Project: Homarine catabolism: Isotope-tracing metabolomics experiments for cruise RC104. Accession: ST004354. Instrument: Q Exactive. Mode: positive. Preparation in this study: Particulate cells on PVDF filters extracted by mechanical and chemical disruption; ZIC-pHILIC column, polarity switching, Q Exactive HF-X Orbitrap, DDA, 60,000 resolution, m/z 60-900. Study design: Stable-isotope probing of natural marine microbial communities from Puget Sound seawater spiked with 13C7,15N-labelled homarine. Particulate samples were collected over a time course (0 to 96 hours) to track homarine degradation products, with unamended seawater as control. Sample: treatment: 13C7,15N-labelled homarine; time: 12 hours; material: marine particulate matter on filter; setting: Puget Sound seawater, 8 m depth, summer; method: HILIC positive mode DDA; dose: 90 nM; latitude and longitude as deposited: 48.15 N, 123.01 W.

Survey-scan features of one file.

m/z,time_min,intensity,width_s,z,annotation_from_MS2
239.1486,2.02,2.2e5,17,1,
256.1752,2.02,1.5e5,16,1,
100.0760,2.05,4.7e5,30,-,
302.1958,2.07,9.6e4,16,1,
117.1024,2.10,6.0e4,23,-,
195.1225,2.15,1.1e7,16,1,
212.1490,2.15,2.7e6,16,1,
177.1120,2.15,2.0e5,16,1,
89.0602,2.15,1.5e5,21,-,
115.0949,2.15,6.6e4,21,-,
240.1803,2.17,3.2e5,17,1,
133.0859,2.17,2.9e5,16,1,
130.0863,2.17,1.8e5,21,1,
138.0913,2.22,8.8e4,24,-,
289.1278,2.22,5.1e4,13,-,
324.1649,2.22,4.6e4,16,-,
352.1961,2.24,1.1e5,12,1,
340.2591,2.24,6.6e4,17,1,
300.1649,2.24,5.4e4,14,-,C11H26NO8+
356.1911,2.27,1.3e5,10,1,
114.0915,2.29,1.1e6,22,-,C6H12NO+
124.0758,2.34,4.3e4,24,-,
227.1752,2.36,2.6e5,12,1,C12H23N2O2+
292.1750,2.36,2.1e5,7,1,
229.1069,2.36,9.7e4,8,-,
264.1439,2.36,4.8e4,8,-,
211.0963,2.36,4.4e4,7,-,
202.1800,2.39,9.7e5,16,1,4-Hydroxy-1-(2-hydroxyethyl)-2;2;6;6-tetramethylpiperidine; C11H23NO2 [M+H]+
151.0964,2.39,7.9e5,6,1,C6H15O4+
168.1229,2.39,6.3e5,6,1,
239.1388,2.39,4.8e5,6,1,C12H19N2O3+
312.1649,2.39,1.7e5,5,-,
426.1966,2.39,6.2e4,5,-,
342.1754,2.39,5.0e4,11,-,
396.2741,2.39,4.9e4,13,1,
196.1542,2.39,4.3e4,8,-,
284.1700,2.40,2.4e6,5,1,C11H26NO7+
217.1069,2.40,2.3e6,5,1,
280.1752,2.40,2.2e6,5,1,
252.1439,2.40,1.5e6,5,1,C10H22NO6+
173.0807,2.40,9.4e5,5,1,
267.1436,2.40,9.0e5,5,1,C11H23O7+
235.1174,2.40,8.7e5,5,1,
249.1331,2.40,3.2e5,5,-,C11H21O6+
257.0992,2.40,3.0e5,5,-,
99.0444,2.40,2.1e5,5,-,
298.1493,2.40,2.0e5,5,-,
155.0701,2.40,1.6e5,5,-,
110.0603,2.40,1.4e5,22,1,
312.2013,2.40,1.3e5,3,-,
111.0443,2.40,1.1e5,5,-,
174.1124,2.40,8.5e4,24,-,C8H16NO3+
372.2489,2.40,6.6e4,5,-,
314.1806,2.40,6.5e4,3,-,
358.2067,2.40,5.9e4,6,-,
281.1227,2.40,5.9e4,5,-,
203.1389,2.40,5.5e4,5,-,
223.0399,2.40,4.6e4,5,-,
161.0807,2.40,4.3e4,3,-,
485.3330,2.40,4.2e4,5,-,
231.1702,2.40,4.1e4,6,-,
371.2649,2.40,4.1e4,5,-,
278.1595,2.40,4.0e4,6,-,
132.1019,2.42,3.4e5,19,1,C6H14NO2+
206.1386,2.42,9.8e4,11,-,Dexpanthenol; C9H19NO4 [M+H]+
165.0676,2.47,4.0e4,14,-,
257.1129,2.52,6.7e4,27,-,C11H17N2O5+
128.9535,2.64,1.8e5,159,-,
144.9273,2.66,4.8e4,159,-,
96.0448,2.74,4.3e5,28,1,
165.0399,2.74,4.0e4,29,-,
260.1126,2.79,4.9e4,31,-,
123.0553,2.86,1.1e5,31,1,
217.1068,3.01,5.3e4,22,-,C10H17O5+
97.0400,3.03,4.0e4,37,-,
118.0864,3.05,8.1e4,54,-,
150.1124,3.60,1.9e5,12,-,
124.0407,3.69,4.9e4,10,-,
150.1124,3.79,2.5e5,25,-,
139.0501,3.79,1.3e5,28,1,
121.0398,3.82,1.5e5,25,1,
252.1088,3.87,5.0e4,37,1,Deoxyadenosine; C10H13N5O3 [M+H]+
116.0708,3.89,7.9e4,25,-,
124.0394,4.11,1.6e5,28,-,
214.0644,4.34,1.8e5,37,1,
209.1019,4.46,5.0e4,35,-,
268.1038,4.90,5.3e5,38,1,
141.1133,4.95,2.3e5,28,1,Methenamine; C6H12N4 [M+H]+
269.1008,4.97,4.5e4,40,-,
136.0617,5.17,1.3e6,28,1,C5H6N5+
137.0587,5.17,1.1e5,28,-,
107.9671,5.24,1.5e5,76,-,
100.0760,5.68,1.0e5,11,-,
163.1327,5.70,1.4e5,32,-,
144.9820,5.79,3.6e5,23,-,
154.0530,5.84,2.4e5,26,1,
199.1109,5.87,7.4e4,22,-,
200.0487,5.87,5.3e4,38,-,C7H10N3O2S+
105.0426,5.91,5.0e4,35,-,
212.1432,5.91,4.8e4,289,-,
84.0579,5.91,4.0e4,20,-,
100.0760,5.98,9.9e4,13,-,
141.0586,6.09,6.4e4,24,-,
182.0811,6.09,4.9e4,69,-,C9H12NO3+
142.0620,6.11,2.7e5,26,-,
94.0655,6.11,1.7e5,30,1,
125.0742,6.11,7.5e4,22,-,
145.6197,6.11,6.0e4,13,-,
146.5327,6.11,5.7e4,10,-,
190.1016,6.11,5.0e4,28,-,
168.0573,6.11,4.8e4,19,-,
142.0683,6.11,4.5e4,26,-,
146.0752,6.13,3.8e7,26,1,
138.0548,6.13,1.9e7,25,1,
145.0721,6.13,9.9e6,26,-,
145.0781,6.13,5.4e6,26,-,
144.0687,6.13,2.3e6,26,-,
144.0750,6.13,1.5e6,26,-,
143.0654,6.13,8.1e5,16,-,
101.0826,6.13,2.6e5,25,-,
143.0717,6.13,2.5e5,22,-,
204.1285,6.13,2.5e5,23,-,
163.1327,6.13,1.4e5,47,-,
174.0218,6.13,8.4e4,26,-,
203.1251,6.13,6.8e4,20,-,
100.0793,6.13,6.7e4,20,-,
147.0760,6.13,4.0e4,22,-,
139.0519,6.15,7.5e4,17,-,
84.0579,6.15,4.4e4,14,-,
196.1080,6.17,1.2e5,29,-,
64.0165,6.17,9.8e4,47,-,
146.1683,6.17,4.5e4,9,-,
60.0645,6.21,4.4e4,27,-,
100.0760,6.24,1.1e5,13,-,
90.0918,6.35,2.1e5,24,-,
100.0761,6.37,8.4e4,6,-,
120.0809,6.42,1.4e5,32,1,
61.0404,6.42,6.9e4,20,-,
166.0862,6.44,2.3e5,33,1,C9H12NO2+
140.9592,6.44,4.0e4,25,-,
174.1364,6.55,7.3e4,28,-,
124.0412,6.63,4.4e4,21,-,
118.1228,6.74,1.6e5,21,1,
155.0814,6.87,5.1e4,22,1,
137.0457,7.02,4.3e5,23,1,
139.0726,7.07,5.4e4,19,-,
182.1037,7.07,5.2e4,23,-,
225.2072,7.07,4.6e4,123,-,C12H25N4+
157.0832,7.07,4.1e4,17,-,
124.0412,7.16,7.6e4,29,-,
228.0977,7.16,4.7e4,21,-,
144.1018,7.21,6.0e5,21,1,C7H14NO2+
109.0763,7.21,4.2e4,21,-,
212.1392,7.23,3.0e5,21,1,
168.1494,7.26,7.6e4,24,1,
128.0697,7.28,1.3e5,8,-,
184.0637,7.30,1.9e5,19,1,C5H14NO4S+
144.9274,7.30,4.7e4,109,-,
132.1019,7.32,5.3e5,25,1,C6H14NO2+
128.9535,7.32,1.8e5,110,-,
127.0727,7.35,6.0e6,21,1,
76.0763,7.37,2.4e6,18,1,
285.1441,7.37,1.5e6,25,1,C13H21N2O5+
340.1547,7.37,4.3e4,19,1,
112.0508,7.49,3.9e5,38,1,
157.0971,7.51,8.5e4,21,-,
160.0967,7.51,4.5e4,22,-,
144.9821,7.53,3.9e5,199,-,
62.9824,7.56,4.2e4,144,-,
70.0658,7.58,1.1e5,98,-,
152.0705,7.58,9.2e4,18,1,
118.0654,7.67,7.3e5,16,-,
259.1472,7.67,2.2e5,31,1,
163.1327,7.67,1.9e5,206,-,
141.0003,7.67,8.2e4,48,-,
100.0760,7.69,1.1e5,589,1,C5H10NO+
186.9439,7.76,6.1e4,100,-,
179.0046,7.76,4.4e4,20,-,
118.0655,7.81,5.7e5,13,-,
118.4188,7.83,9.2e4,17,-,
151.0351,7.83,6.1e4,52,-,
118.0863,7.89,7.1e7,19,1,
119.0834,7.89,2.5e5,18,1,
62.0608,7.89,2.3e5,119,-,
204.1229,7.89,1.9e5,20,1,C9H18NO4+
117.7550,7.89,1.1e5,19,-,
118.4191,7.89,1.0e5,11,-,
64.0165,7.89,8.2e4,56,-,
124.1001,7.89,8.1e4,19,-,
86.0970,7.89,4.7e4,20,-,
93.0407,7.89,4.4e4,234,-,
176.1392,7.91,2.2e5,18,1,C7H18N3O2+
141.0657,7.91,2.1e5,19,1,
94.5458,7.91,7.4e4,28,-,
242.1496,7.94,7.6e4,20,1,
118.0626,7.94,7.2e4,5,-,
150.0582,7.96,1.1e5,20,-,
257.1527,7.96,5.5e4,112,-,
183.0763,7.96,4.7e4,15,-,
190.1073,7.98,2.1e5,152,-,C8H16NO4+
118.0616,7.98,5.7e4,12,-,
89.1078,8.00,9.4e4,144,-,
120.9723,8.00,6.7e4,93,-,
122.0064,8.03,1.2e5,56,-,
123.0999,8.07,6.4e4,30,-,
152.0565,8.07,4.3e4,12,-,
198.0760,8.09,2.1e5,19,1,C9H12NO4+
137.0457,8.12,8.0e4,21,-,
160.0967,8.23,1.3e5,20,1,
162.1123,8.35,6.3e4,7,-,
138.0548,8.40,4.9e6,17,1,
122.0064,8.40,1.3e5,30,-,
347.1445,8.47,1.8e5,21,1,C14H23N2O8+
197.0083,8.47,5.8e4,49,1,
181.0307,8.49,1.5e5,42,-,
163.0327,8.52,4.1e4,73,-,
176.1280,8.52,4.0e4,18,-,
301.1391,8.54,4.5e4,20,1,C13H21N2O6+
180.1243,8.56,1.2e5,22,-,
163.0978,8.56,5.9e4,26,-,
118.0864,8.59,1.4e6,6,1,
146.0753,8.59,3.4e5,6,-,
112.0508,8.59,8.2e4,17,-,
181.1214,8.61,1.9e5,21,-,
175.1076,8.61,8.3e4,25,1,C7H15N2O3+
139.0501,8.61,7.9e4,72,-,
244.0926,8.61,4.8e4,17,1,
176.1047,8.63,4.3e4,22,1,
143.0814,8.66,2.1e6,18,1,
178.1072,8.66,5.6e5,21,1,C7H16NO4+
97.0764,8.66,1.5e5,28,1,
82.0143,8.70,6.7e4,65,-,
105.0742,8.77,4.5e4,104,-,
162.1123,8.79,1.0e6,19,1,C7H16NO3+
158.1538,8.82,2.8e5,36,1,
283.9062,8.82,4.8e4,44,1,
186.9537,8.82,4.2e4,49,1,
225.9822,8.84,2.0e5,51,-,
152.0565,8.86,1.3e6,18,1,C5H6N5O+
148.0967,8.86,4.3e5,30,-,C6H14NO3+
168.0687,8.86,1.1e5,18,1,
236.1490,8.88,7.2e5,18,1,
197.1144,8.88,4.5e4,18,-,
146.1174,8.90,3.5e5,18,1,
121.0319,8.95,2.7e6,15,1,C4H9O2S+
82.0143,8.95,7.4e4,18,-,
165.0579,9.00,6.1e4,15,-,
227.9801,9.02,2.2e5,52,1,
189.1232,9.02,2.2e5,16,1,C8H17N2O3+
180.1017,9.02,1.8e5,18,1,
129.1022,9.02,1.3e5,18,1,
171.0490,9.02,8.7e4,55,-,
130.0498,9.04,4.1e4,16,-,
160.0967,9.07,3.7e5,18,1,
146.0753,9.07,9.9e4,6,-,
228.1341,9.13,4.2e4,17,-,
130.0863,9.18,5.1e4,95,-,C6H12NO2+
182.0235,9.20,4.3e4,123,-,
82.0143,9.23,8.5e4,9,-,
97.9917,9.25,2.6e5,121,-,
318.1118,9.25,4.1e4,117,-,
173.0470,9.27,9.0e4,55,-,
141.0507,9.30,9.2e5,102,1,
139.0178,9.30,6.4e5,121,-,
146.0810,9.30,1.9e5,17,-,
100.0247,9.30,6.2e4,72,-,
312.9999,9.30,5.0e4,37,1,
181.0307,9.34,1.5e5,45,-,
155.0813,9.37,2.1e6,17,1,C7H11N2O2+
134.0811,9.37,1.3e5,57,1,
142.0516,9.37,1.2e5,98,-,
183.0283,9.37,4.3e4,37,-,
124.0412,9.41,5.2e5,107,1,
82.0143,9.41,9.2e4,12,-,
146.1174,9.46,3.1e5,15,1,C7H16NO2+
158.1174,9.48,9.3e4,21,1,
122.0845,9.50,1.2e5,18,-,
116.0707,9.53,3.6e6,17,1,
106.0865,9.53,4.0e5,19,1,
70.0658,9.53,3.6e5,26,1,
117.0741,9.53,2.0e5,15,1,
194.1175,9.55,7.7e4,167,1,
198.0889,9.64,5.0e4,17,-,
218.1133,9.67,6.2e4,50,1,
152.0705,9.67,4.0e4,26,-,
144.1018,9.73,1.0e6,17,1,C7H14NO2+
182.0940,9.81,4.0e4,18,-,
142.0862,9.85,1.3e5,17,1,
141.0063,9.87,1.8e5,26,-,
145.0606,9.87,1.4e5,40,1,
757.0162,9.87,4.7e4,33,-,
143.0814,9.92,6.7e5,16,1,
166.0861,9.92,1.5e5,16,-,
132.1018,9.94,1.7e7,17,1,
133.0988,9.94,7.2e4,13,-,
182.0811,9.96,5.0e4,31,-,
160.0967,9.99,2.1e5,20,-,
148.0425,10.05,6.0e4,16,-,
136.1120,10.14,2.5e5,306,-,C9H14N+
137.0509,10.14,1.3e5,5,-,
88.0641,10.18,5.2e4,48,-,
135.0186,10.18,4.7e4,14,-,
135.4534,10.20,6.0e4,7,-,
135.0473,10.22,5.2e7,16,1,
162.1123,10.22,1.5e6,23,1,C7H16NO3+
136.0467,10.22,4.1e5,16,-,
63.0270,10.22,1.2e5,16,-,
160.1331,10.24,1.4e5,17,-,
147.1208,10.24,1.4e5,18,-,
391.0528,10.24,8.0e4,39,-,
134.6424,10.24,7.7e4,11,-,
135.4541,10.24,7.2e4,14,-,
499.0562,10.24,7.2e4,26,-,
172.0066,10.24,4.2e4,71,-,
605.0622,10.26,7.5e4,29,-,
501.0533,10.26,5.7e4,34,-,
156.9774,10.26,4.9e4,76,-,
609.0563,10.26,4.1e4,24,-,
713.0659,10.28,2.9e6,45,1,
551.0612,10.28,1.6e5,35,-,
872.0759,10.28,6.4e4,33,-,
871.0769,10.28,5.2e4,31,-,
146.1174,10.30,2.0e6,19,-,C7H16NO2+
707.0751,10.30,2.9e5,44,-,
716.0602,10.30,1.8e5,43,-,
446.0532,10.30,1.4e5,37,1,
710.0693,10.30,1.2e5,34,-,
874.0728,10.30,1.2e5,25,1,
873.0742,10.30,8.6e4,34,-,
607.0594,10.30,6.2e4,26,-,
417.5543,10.30,4.0e4,15,-,
711.0690,10.32,2.4e6,45,1,
717.0602,10.32,1.3e6,44,-,
719.0572,10.32,5.7e5,44,-,
338.0497,10.32,3.9e5,46,-,
177.0434,10.32,3.1e5,43,-,
552.0597,10.32,2.3e5,34,-,
555.0552,10.32,1.4e5,29,-,
444.0562,10.32,1.3e5,35,-,
342.0439,10.32,1.2e5,48,-,
395.0472,10.32,4.4e4,38,-,
129.0659,10.34,5.4e6,16,1,C5H9N2O2+
181.0374,10.34,1.1e5,44,-,
183.9833,10.34,1.1e5,71,1,
285.0466,10.34,9.8e4,48,-,
161.0919,10.34,8.9e4,27,-,
130.0629,10.34,4.3e4,11,-,
550.0627,10.37,1.0e5,31,-,
553.0582,10.39,2.3e5,35,-,
154.9801,10.39,1.9e5,79,-,
100.0397,10.39,6.3e4,15,-,
236.1490,10.40,2.0e6,16,1,C10H22NO5+
709.0721,10.40,1.2e6,45,-,
340.0468,10.40,3.2e5,44,-,
554.0566,10.40,2.0e5,31,-,
164.9597,10.40,1.1e5,67,1,
718.0568,10.40,8.3e4,44,-,
556.0536,10.40,7.4e4,35,-,
179.0404,10.43,3.1e5,47,-,
336.0527,10.43,1.9e5,44,-,
721.0544,10.43,1.8e5,45,1,
283.0496,10.43,7.0e4,47,-,
170.0095,10.43,5.4e4,67,-,
209.9805,10.43,5.4e4,70,-,
606.0613,10.43,5.2e4,29,-,
393.0498,10.45,7.5e4,35,-,
188.1109,10.45,5.6e4,18,-,
497.0592,10.45,5.1e4,34,-,
718.0213,10.45,5.0e4,62,-,
445.0545,10.45,4.6e4,23,-,
168.9539,10.45,4.3e4,68,-,
418.5529,10.45,4.1e4,39,-,
419.5515,10.45,4.0e4,19,-,
339.0481,10.47,5.0e4,30,-,
207.9833,10.49,1.2e5,67,1,
86.0844,10.49,5.0e4,86,-,
187.1076,10.51,6.3e5,18,-,
287.0437,10.51,6.3e4,50,-,
221.9570,10.51,4.8e4,67,-,
219.9599,10.53,9.0e4,65,-,
185.9804,10.55,4.3e4,70,-,
196.0067,10.57,6.1e5,75,1,
114.5585,10.57,1.6e5,317,-,
209.9871,10.57,1.1e5,75,-,
195.0104,10.57,9.3e4,41,-,
195.0763,10.59,1.0e5,16,1,
272.1336,10.59,8.9e4,17,-,C9H22NO8+
194.0096,10.64,7.3e5,79,-,
211.9841,10.66,7.9e4,67,-,
248.1238,10.70,5.7e4,33,-,
111.0919,10.72,7.8e5,57,1,C6H11N2+
172.9907,10.72,9.2e4,69,1,
217.9628,10.72,6.8e4,70,-,
205.9862,10.74,1.0e5,70,-,
181.9862,10.74,9.1e4,72,-,
156.0323,10.74,9.0e4,51,-,
90.0554,10.74,7.7e4,21,-,
168.0897,10.76,1.3e5,18,-,
190.1072,10.81,8.9e4,35,-,C8H16NO4+
163.1327,10.83,1.4e5,54,-,
